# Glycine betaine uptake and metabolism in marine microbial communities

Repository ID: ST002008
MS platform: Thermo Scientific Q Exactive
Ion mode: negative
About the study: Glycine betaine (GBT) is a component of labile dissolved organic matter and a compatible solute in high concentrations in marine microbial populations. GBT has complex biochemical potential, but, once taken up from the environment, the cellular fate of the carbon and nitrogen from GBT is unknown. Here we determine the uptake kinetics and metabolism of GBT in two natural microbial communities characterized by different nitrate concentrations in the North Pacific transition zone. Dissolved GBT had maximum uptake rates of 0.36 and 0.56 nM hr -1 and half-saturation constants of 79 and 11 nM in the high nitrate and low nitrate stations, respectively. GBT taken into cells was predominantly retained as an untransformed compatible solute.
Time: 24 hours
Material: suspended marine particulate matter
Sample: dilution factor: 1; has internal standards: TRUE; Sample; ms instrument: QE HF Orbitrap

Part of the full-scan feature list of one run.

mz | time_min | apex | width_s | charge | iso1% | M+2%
386.8625 | 21.06 | 1.8e5 | 14 | - | - | -
98.0348 | 21.06 | 1.5e5 | 15 | - | - | -
72.9919 | 21.06 | 1.5e5 | 9 | - | - | -
80.9156 | 21.06 | 1.3e5 | 9 | - | - | -
114.9352 | 21.07 | 1.8e5 | 83 | - | - | -
112.9845 | 21.07 | 1.6e5 | 46 | - | - | -
96.0556 | 21.07 | 1.3e5 | 6 | - | - | -
112.9981 | 21.07 | 1.2e5 | 19 | - | - | -
431.8559 | 21.07 | 1.1e5 | 11 | - | - | -
138.0187 | 21.07 | 1.1e5 | 39 | - | - | -
98.9657 | 21.09 | 1.3e5 | 15 | - | - | -
199.1699 | 21.09 | 1.1e5 | 7 | - | - | -
61.0044 | 21.10 | 2.4e5 | 21 | - | - | -
141.0007 | 21.10 | 8.4e4 | 5 | - | - | -
459.8411 | 21.12 | 2.2e5 | 58 | - | - | -
345.8879 | 21.12 | 1.9e5 | 52 | - | - | -
117.0183 | 21.12 | 1.7e5 | 24 | - | - | -
489.8190 | 21.12 | 9.8e4 | 5 | - | - | -
415.8581 | 21.13 | 1.6e5 | 17 | - | - | -
308.8832 | 21.13 | 1.5e5 | 26 | - | - | -
89.0232 | 21.13 | 1.1e5 | 9 | - | - | -
137.9396 | 21.13 | 1.1e5 | 9 | - | - | -
108.0192 | 21.15 | 5.3e5 | 4 | - | - | -
93.0082 | 21.15 | 4.7e5 | 9 | - | - | -
111.0553 | 21.15 | 4.3e5 | 25 | - | - | -
149.0460 | 21.15 | 4.0e5 | 4 | - | - | -
134.0714 | 21.15 | 2.3e5 | 17 | - | - | -
94.0035 | 21.15 | 2.1e5 | 15 | - | - | -
137.0458 | 21.15 | 2.0e5 | 11 | - | - | -
84.0192 | 21.15 | 1.9e5 | 9 | - | - | -
76.9868 | 21.15 | 1.8e5 | 15 | - | - | -
108.0556 | 21.15 | 1.8e5 | 27 | - | - | -
184.0621 | 21.15 | 1.8e5 | 19 | - | - | -
283.9066 | 21.15 | 1.8e5 | 66 | - | - | -
138.0299 | 21.15 | 1.8e5 | 16 | - | - | -
280.8980 | 21.15 | 1.7e5 | 21 | - | - | -
365.8843 | 21.15 | 1.6e5 | 15 | - | - | -
193.0725 | 21.15 | 1.6e5 | 11 | - | - | -
165.0775 | 21.15 | 1.5e5 | 33 | - | - | -
133.0591 | 21.15 | 1.5e5 | 33 | - | - | -
135.0554 | 21.15 | 1.4e5 | 26 | - | - | -
100.0029 | 21.15 | 1.3e5 | 16 | - | - | -
154.0613 | 21.15 | 1.3e5 | 13 | - | - | -
227.9428 | 21.17 | 2.2e5 | 20 | - | - | -
492.8273 | 21.17 | 1.8e5 | 18 | - | - | -
214.0803 | 21.17 | 1.4e5 | 25 | - | - | -
191.0569 | 21.17 | 1.3e5 | 9 | - | - | -
171.1384 | 21.17 | 1.1e5 | 16 | - | - | -
75.9934 | 21.18 | 1.8e5 | 49 | - | - | -
118.0079 | 21.18 | 1.5e5 | 60 | - | - | -
235.9045 | 21.18 | 9.5e4 | 8 | - | - | -
225.0890 | 21.21 | 1.2e5 | 9 | - | - | -
158.0466 | 21.21 | 8.8e4 | 9 | - | - | -
434.8433 | 21.24 | 2.4e5 | 64 | - | - | -
500.8161 | 21.24 | 2.3e5 | 8 | - | - | -
509.8143 | 21.28 | 1.3e5 | 9 | - | - | -
414.8473 | 21.28 | 1.2e5 | 7 | - | - | -
148.9610 | 21.28 | 1.2e5 | 9 | - | - | -
61.0271 | 21.29 | 3.2e5 | 14 | - | - | -
120.9713 | 21.29 | 1.9e5 | 58 | - | - | -
120.0192 | 21.31 | 1.5e5 | 18 | - | - | -
512.8233 | 21.32 | 1.7e5 | 6 | - | - | -
60.9742 | 21.32 | 1.4e5 | 8 | - | - | -
137.9397 | 21.32 | 1.0e5 | 7 | - | - | -
462.8497 | 21.34 | 2.0e5 | 18 | - | - | -
201.0778 | 21.34 | 2.0e5 | 5 | - | - | -
178.0616 | 21.34 | 1.8e5 | 34 | - | - | -
228.0889 | 21.34 | 1.6e5 | 24 | - | - | -
185.0827 | 21.34 | 1.0e5 | 11 | - | - | -
397.8597 | 21.36 | 3.1e5 | 6 | - | - | -
495.8361 | 21.36 | 1.9e5 | 20 | - | - | -
164.0822 | 21.36 | 1.1e5 | 12 | - | - | -
470.8377 | 21.36 | 1.0e5 | 6 | - | - | -
409.8674 | 21.37 | 3.1e5 | 8 | - | - | -
60.9787 | 21.37 | 2.6e5 | 14 | - | - | -
94.0286 | 21.37 | 1.7e5 | 41 | - | - | -
138.0299 | 21.37 | 1.3e5 | 12 | - | - | -
60.9569 | 21.39 | 3.1e5 | 15 | - | - | -
548.8184 | 21.39 | 1.5e5 | 7 | - | - | -
654.7850 | 21.39 | 1.4e5 | 6 | - | - | -
515.8318 | 21.39 | 1.2e5 | 6 | - | - | -
601.7999 | 21.39 | 1.1e5 | 5 | - | - | -
165.0186 | 21.39 | 9.9e4 | 10 | - | - | -
61.9984 | 21.40 | 1.6e5 | 5 | - | - | -
110.0430 | 21.40 | 1.6e5 | 7 | - | - | -
171.1384 | 21.40 | 1.3e5 | 7 | - | - | -
112.9981 | 21.42 | 1.4e5 | 8 | - | - | -
98.9656 | 21.42 | 1.3e5 | 5 | - | - | -
140.9646 | 21.43 | 4.4e5 | 13 | - | - | -
200.9568 | 21.43 | 1.4e5 | 7 | - | - | -
222.9147 | 21.45 | 5.4e5 | 8 | - | - | -
61.0169 | 21.45 | 4.2e5 | 9 | - | - | -
182.9550 | 21.45 | 1.3e5 | 5 | - | - | -
246.9299 | 21.46 | 6.1e5 | 6 | - | - | -
61.0032 | 21.46 | 5.6e5 | 5 | - | - | -
123.9010 | 21.46 | 1.9e5 | 35 | - | - | -
312.9024 | 21.48 | 3.2e5 | 5 | - | - | -
150.9616 | 21.48 | 1.5e5 | 4 | - | - | -
328.8797 | 21.49 | 4.2e5 | 5 | - | - | -
718.7623 | 21.51 | 5.0e5 | 3 | - | - | -
262.9075 | 21.51 | 4.2e5 | 6 | - | - | -
336.8893 | 21.51 | 3.5e5 | 4 | - | - | -
84.9895 | 21.51 | 1.5e5 | 5 | - | - | -
